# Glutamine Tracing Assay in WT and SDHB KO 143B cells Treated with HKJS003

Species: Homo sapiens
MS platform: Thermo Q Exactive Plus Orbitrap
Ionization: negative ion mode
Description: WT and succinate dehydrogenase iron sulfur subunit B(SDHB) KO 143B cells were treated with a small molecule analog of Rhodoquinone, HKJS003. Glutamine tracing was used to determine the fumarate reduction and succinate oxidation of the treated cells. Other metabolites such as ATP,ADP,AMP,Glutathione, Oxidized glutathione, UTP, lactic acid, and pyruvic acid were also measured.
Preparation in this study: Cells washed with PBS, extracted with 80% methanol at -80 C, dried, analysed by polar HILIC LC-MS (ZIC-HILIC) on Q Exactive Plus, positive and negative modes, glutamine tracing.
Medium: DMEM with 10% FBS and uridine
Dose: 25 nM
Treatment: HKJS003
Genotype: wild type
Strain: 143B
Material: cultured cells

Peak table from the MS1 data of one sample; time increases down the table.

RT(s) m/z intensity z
364 97.003 2.2e5 -
364 100.998 2.1e5 -
364 76.987 2.1e5 -
364 189.040 1.9e5 -
364 162.030 1.9e5 -
364 176.046 1.9e5 -
364 193.073 1.9e5 -
364 93.045 1.9e5 -
364 79.029 1.7e5 -
364 100.003 1.7e5 -
364 185.046 1.6e5 -
364 94.040 1.6e5 -
364 84.019 1.6e5 -
364 177.041 1.5e5 -
364 215.093 1.5e5 -
364 118.004 1.5e5 -
364 115.029 1.5e5 -
364 127.014 1.4e5 -
364 123.030 1.4e5 -
364 201.089 1.4e5 -
364 218.068 1.3e5 -
364 154.061 1.3e5 -
364 141.030 1.3e5 -
364 72.992 1.2e5 -
364 217.073 1.2e5 -
364 182.056 1.2e5 -
364 219.088 1.2e5 -
364 112.998 1.2e5 -
364 73.016 1.1e5 -
364 168.041 1.1e5 -
364 197.058 1.1e5 -
364 72.008 1.0e5 -
364 139.014 1.0e5 -
364 178.073 9.9e4 -
364 207.088 9.6e4 -
364 84.044 9.5e4 -
364 220.084 9.5e4 -
364 215.068 9.4e4 -
364 174.041 8.5e4 -
364 214.109 8.1e4 -
364 153.066 7.7e4 -
364 101.982 7.6e4 -
364 152.082 7.5e4 -
364 88.003 6.4e4 -
364 221.068 6.2e4 -
364 168.049 6.2e4 -
364 209.068 6.1e4 -
364 224.058 5.5e4 -
364 221.104 5.3e4 -
364 240.871 5.1e4 -
365 135.055 3.2e5 -
365 191.093 2.6e5 -
365 164.082 2.5e5 -
365 159.030 2.4e5 -
365 147.030 2.4e5 -
365 211.073 2.4e5 -
365 205.073 2.1e5 -
365 135.019 2.0e5 -
365 143.036 2.0e5 -
365 176.082 1.9e5 -
365 199.073 1.9e5 -
365 170.046 1.7e5 -
365 182.047 1.6e5 -
365 126.030 1.6e5 -
365 137.046 1.6e5 -
365 232.084 1.6e5 -
365 149.035 1.5e5 -
365 155.045 1.3e5 -
365 144.019 1.2e5 -
365 108.032 1.1e5 -
365 217.084 1.0e5 -
365 181.051 1.0e5 -
365 141.066 9.7e4 -
365 149.082 9.7e4 -
365 180.041 9.2e4 -
365 96.044 8.9e4 -
365 141.020 7.7e4 -
365 139.062 7.2e4 -
365 103.034 6.2e4 -
365 167.045 6.1e4 -
365 278.125 5.5e4 -
365 211.134 5.4e4 -
365 228.053 5.1e4 -
368 242.078 2.3e5 -
368 188.094 1.7e5 -
368 106.043 1.0e5 -
368 160.070 9.4e4 -
368 206.163 7.2e4 -
368 131.060 7.0e4 -
368 140.071 6.8e4 -
368 164.115 6.4e4 -
368 163.070 5.8e4 -
369 142.040 2.3e5 -
369 251.105 1.8e5 -
369 148.062 1.8e5 -
369 195.067 9.1e4 -
369 281.116 8.7e4 -
369 226.084 8.0e4 -
369 201.041 6.5e4 -
371 228.932 1.2e5 -
